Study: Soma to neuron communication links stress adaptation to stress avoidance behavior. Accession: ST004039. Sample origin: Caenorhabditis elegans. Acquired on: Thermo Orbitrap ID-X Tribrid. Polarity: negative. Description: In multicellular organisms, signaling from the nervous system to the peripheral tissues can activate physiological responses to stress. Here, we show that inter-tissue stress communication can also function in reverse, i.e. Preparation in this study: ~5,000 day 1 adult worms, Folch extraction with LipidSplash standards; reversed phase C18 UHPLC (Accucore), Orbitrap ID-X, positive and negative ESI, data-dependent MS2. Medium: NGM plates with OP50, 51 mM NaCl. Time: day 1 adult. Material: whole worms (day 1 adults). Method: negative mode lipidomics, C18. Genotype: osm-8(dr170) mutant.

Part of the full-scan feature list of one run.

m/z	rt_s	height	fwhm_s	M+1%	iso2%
312.2543	169	2.0e5	12	-	-
372.2753	169	1.6e5	9	-	-
473.2750	169	7.9e4	15	-	-
479.2495	169	4.8e4	50	-	-
543.2809	169	4.8e4	34	-	-
702.3982	169	4.7e4	26	-	-
353.1602	169	4.6e4	98	-	-
459.1869	169	4.4e4	52	-	-
479.2132	169	4.2e4	37	-	-
619.3331	169	4.2e4	17	-	-
519.3173	169	4.1e4	58	-	-
489.1969	169	3.6e4	17	-	-
323.1498	169	3.6e4	8	-	-
604.3617	171	2.3e5	8	24	-
648.3494	171	9.8e4	11	-	-
799.0082	171	8.5e4	9	-	-
557.3694	171	5.2e4	17	-	-
280.2361	171	5.1e4	123	-	-
389.1449	171	4.7e4	102	-	-
433.1713	171	4.3e4	23	-	-
615.3007	171	3.7e4	15	-	-
429.1761	172	6.8e4	62	-	-
652.3827	172	4.4e4	8	-	-
487.2551	174	2.4e5	8	27	-
397.1356	174	2.0e5	9	-	-
516.1575	174	1.4e5	5	-	-
593.0989	174	1.0e5	6	-	-
567.1546	174	8.4e4	6	-	-
599.2201	174	8.0e4	8	-	-
379.1250	174	6.7e4	15	-	-
340.2935	174	6.6e4	67	-	-
515.3221	174	5.9e4	24	-	-
559.3126	174	5.9e4	30	-	-
515.1264	174	5.8e4	23	-	-
489.1386	174	4.7e4	9	-	-
575.2705	174	4.6e4	59	-	-
358.1949	174	4.3e4	30	-	-
451.3426	174	4.2e4	33	-	-
411.2383	174	4.1e4	20	-	-
284.1219	174	3.9e4	26	-	-
258.1426	174	3.8e4	12	-	-
393.1763	174	3.6e4	20	-	-
487.0765	175	5.9e4	17	-	-
448.2267	175	4.8e4	46	-	-
427.2697	175	4.8e4	17	-	-
478.2375	175	3.8e4	12	-	-
429.3219	175	3.7e4	20	-	-
433.2803	175	3.7e4	18	-	-
603.3390	177	1.8e5	6	-	-
337.1427	177	1.7e5	12	-	-
423.2024	177	1.7e5	11	-	-
330.2648	177	1.3e5	12	-	-
441.2926	177	1.2e5	27	-	-
752.4345	177	6.3e4	11	-	-
559.2757	177	6.0e4	52	-	-
462.2423	177	4.9e4	24	-	-
599.4167	177	4.5e4	11	-	-
511.4000	177	4.0e4	34	-	-
634.3722	178	1.8e5	8	-	-
458.8537	178	1.2e5	9	-	-
520.3851	178	1.1e5	11	38	-
456.8561	178	1.1e5	9	-	-
537.2550	178	6.2e4	64	-	-
521.2878	178	6.0e4	17	-	-
547.2391	178	5.8e4	27	-	-
330.1638	178	5.0e4	75	-	-
321.2433	178	4.6e4	15	-	-
326.2700	178	4.4e4	11	-	-
473.3117	178	3.9e4	6	-	-
416.0217	178	3.4e4	30	-	-
389.3268	180	1.6e5	12	-	-
597.2888	180	1.5e5	17	33	-
531.2445	180	5.2e4	119	-	-
555.2794	180	5.0e4	12	-	-
439.3056	180	4.1e4	84	-	-
267.1601	180	3.8e4	40	-	-
381.3007	180	3.8e4	49	-	-
664.3827	182	1.3e5	20	42	-
457.1024	182	6.0e4	15	-	-
549.2550	182	5.3e4	102	-	-
543.3428	183	1.2e5	6	-	-
364.2044	183	7.8e4	15	-	-
443.1919	183	5.5e4	114	-	-
288.2925	183	4.1e4	56	-	-
492.2728	185	1.3e5	8	-	-
665.0610	186	1.1e5	8	-	-
547.3129	186	7.1e4	41	-	-
554.3460	188	1.6e5	9	36	-
734.4242	189	2.2e5	11	41	-
350.2464	189	1.6e5	11	-	-
516.1575	189	3.9e4	9	-	-
367.0886	191	2.2e5	12	-	-
287.2015	191	2.1e5	12	-	-
365.1638	191	1.9e5	12	-	-
377.1639	191	8.3e4	12	-	-
437.1479	191	5.6e4	6	-	-
448.2267	191	4.3e4	14	-	-
425.1852	192	1.5e5	11	-	-
589.2863	192	5.1e4	101	-	-
563.3070	192	4.9e4	125	-	-
377.2653	194	1.7e5	11	-	-
573.3305	194	1.2e5	11	-	-
360.2751	194	9.9e4	11	-	-
563.2710	194	9.6e4	20	-	-
460.3276	194	8.9e4	9	-	-
642.2996	194	7.0e4	8	-	-
290.1325	194	6.6e4	35	-	-
353.1603	194	6.4e4	23	-	-
473.2025	194	6.1e4	23	-	-
300.1532	194	5.9e4	104	-	-
415.1604	194	5.8e4	47	-	-
295.1186	194	5.6e4	17	-	-
404.2004	194	4.8e4	30	-	-
507.2807	194	4.7e4	24	-	-
402.2212	194	3.7e4	12	-	-
473.2176	194	3.6e4	15	-	-
311.1135	195	7.0e4	32	-	-
434.2110	195	6.1e4	76	-	-
593.3176	195	4.5e4	18	-	-
435.1868	195	4.0e4	15	-	-
302.1325	195	3.8e4	35	-	-
543.2810	195	3.6e4	9	-	-
381.1407	197	2.3e5	9	-	-
573.3898	197	1.9e5	8	-	-
666.3982	197	1.0e5	9	-	-
367.2275	197	9.2e4	6	-	-
515.2495	197	7.8e4	46	-	-
402.2857	197	7.3e4	11	-	-
411.2748	197	6.6e4	32	-	-
346.2595	197	5.9e4	55	-	-
390.1847	197	5.9e4	32	-	-
577.2864	197	5.7e4	85	-	-
376.1691	197	5.6e4	47	-	-
389.1449	197	4.1e4	14	-	-
469.3167	197	4.0e4	23	-	-
513.3684	198	2.1e5	8	-	-
590.3801	198	1.1e5	9	-	-
545.2601	198	6.3e4	123	-	-
573.2914	198	6.0e4	15	-	-
499.2545	198	6.0e4	23	-	-
529.2651	198	5.8e4	113	-	-
359.2435	198	5.4e4	33	-	-
605.3174	198	5.3e4	17	-	-
563.3611	198	5.1e4	8	-	-
473.2738	198	4.9e4	18	-	-
369.2279	198	4.7e4	52	-	-
441.2491	198	4.5e4	70	-	-
411.2020	198	4.3e4	24	-	-
323.1498	198	4.2e4	17	-	-
288.9980	198	3.8e4	20	-	-
310.2386	200	1.0e5	11	-	-
503.2131	200	7.0e4	35	-	-
751.4110	200	6.3e4	9	-	-
559.3132	200	5.3e4	9	-	-
662.3655	200	5.0e4	8	-	-
388.2054	200	4.6e4	33	-	-
341.3058	200	4.6e4	12	-	-
288.1168	200	3.7e4	55	-	-
682.3927	201	7.6e4	8	-	-
690.3981	201	7.4e4	35	-	-
565.2865	201	4.4e4	18	-	-
587.3450	201	4.3e4	21	-	-
281.1030	201	4.0e4	11	-	-
356.2884	201	3.9e4	15	-	-
447.0637	203	1.9e5	15	26	-
746.4242	203	5.9e4	6	-	-
507.2443	203	5.7e4	20	-	-
638.3670	203	5.7e4	11	-	-
455.2648	203	4.7e4	36	-	-
577.3227	203	3.9e4	8	-	-
559.3486	203	3.7e4	14	-	-
263.2015	204	7.6e4	9	-	-
560.2967	206	1.7e5	6	-	-
567.3403	206	1.4e5	6	-	-
585.3298	206	9.3e4	8	-	-
760.4398	206	6.8e4	30	-	-
401.2905	206	6.7e4	17	-	-
696.4085	206	6.6e4	8	-	-
591.3020	206	5.8e4	55	-	-
427.2699	206	5.7e4	20	-	-
649.3437	206	5.7e4	14	-	-
367.2487	206	5.4e4	46	-	-
330.1637	206	4.9e4	11	-	-
353.1966	206	4.7e4	56	-	-
285.2435	207	1.0e5	24	-	-
297.0976	207	4.9e4	26	-	-
360.1742	207	4.8e4	90	-	-
589.3228	207	4.4e4	14	-	-
253.1809	207	4.3e4	14	-	-
664.3827	209	1.8e5	18	30	-
561.3298	209	1.5e5	11	29	-
693.0919	209	9.6e4	6	-	-
724.4401	209	8.7e4	15	-	-
451.2829	209	8.1e4	8	-	-
461.3116	209	7.1e4	9	-	-
443.3011	209	5.3e4	26	-	-
513.1287	210	1.7e5	14	-	-
361.1324	210	1.5e5	12	-	-
575.0930	210	1.3e5	14	45	-
329.2332	210	1.2e5	41	-	-
